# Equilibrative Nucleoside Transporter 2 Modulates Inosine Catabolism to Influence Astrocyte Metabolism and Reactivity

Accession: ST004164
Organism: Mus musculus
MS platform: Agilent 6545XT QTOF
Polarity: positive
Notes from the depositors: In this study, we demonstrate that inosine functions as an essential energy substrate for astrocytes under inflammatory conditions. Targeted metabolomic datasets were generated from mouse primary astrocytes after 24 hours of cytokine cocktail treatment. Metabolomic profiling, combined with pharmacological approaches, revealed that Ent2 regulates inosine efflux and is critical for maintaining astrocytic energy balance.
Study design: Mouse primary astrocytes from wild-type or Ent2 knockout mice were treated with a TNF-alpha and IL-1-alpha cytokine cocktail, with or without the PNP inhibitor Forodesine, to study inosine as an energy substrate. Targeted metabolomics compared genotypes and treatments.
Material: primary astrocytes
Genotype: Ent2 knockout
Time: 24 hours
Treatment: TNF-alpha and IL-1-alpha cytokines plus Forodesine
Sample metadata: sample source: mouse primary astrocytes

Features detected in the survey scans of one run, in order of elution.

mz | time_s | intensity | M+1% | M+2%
124.076 | 7 | 4.6e2 | - | -
247.002 | 8 | 3.6e2 | - | -
117.110 | 8 | 3.2e2 | - | -
139.050 | 8 | 3.0e2 | - | -
70.066 | 9 | 3.8e2 | - | -
306.857 | 10 | 2.6e2 | - | -
288.288 | 11 | 2.9e2 | - | -
96.080 | 11 | 2.7e2 | - | -
195.137 | 11 | 3.3e2 | - | -
118.122 | 11 | 3.2e2 | - | -
119.088 | 12 | 2.8e2 | - | -
290.883 | 12 | 3.5e2 | - | -
82.065 | 13 | 3.2e2 | - | -
247.003 | 14 | 3.4e2 | - | -
166.060 | 14 | 3.0e2 | - | -
180.978 | 14 | 3.0e2 | - | -
485.430 | 16 | 2.7e2 | - | -
122.096 | 16 | 3.1e2 | - | -
91.054 | 17 | 3.6e2 | - | -
266.865 | 17 | 3.5e2 | - | -
100.086 | 19 | 4.2e2 | - | -
126.021 | 19 | 3.9e2 | - | -
96.080 | 19 | 2.8e2 | - | -
74.096 | 20 | 3.0e2 | - | -
157.086 | 20 | 2.9e2 | - | -
78.956 | 20 | 2.7e2 | - | -
125.071 | 20 | 3.7e2 | - | -
247.003 | 21 | 3.0e2 | - | -
288.289 | 22 | 3.6e2 | - | -
117.110 | 22 | 2.9e2 | - | -
124.076 | 22 | 4.9e2 | - | -
266.864 | 22 | 3.7e2 | - | -
122.096 | 23 | 2.8e2 | - | -
55.054 | 27 | 2.8e2 | - | -
139.051 | 28 | 3.2e2 | - | -
139.094 | 28 | 3.0e2 | - | -
153.138 | 29 | 3.3e2 | - | -
82.065 | 30 | 2.9e2 | - | -
195.137 | 30 | 2.8e2 | - | -
122.096 | 31 | 3.3e2 | - | -
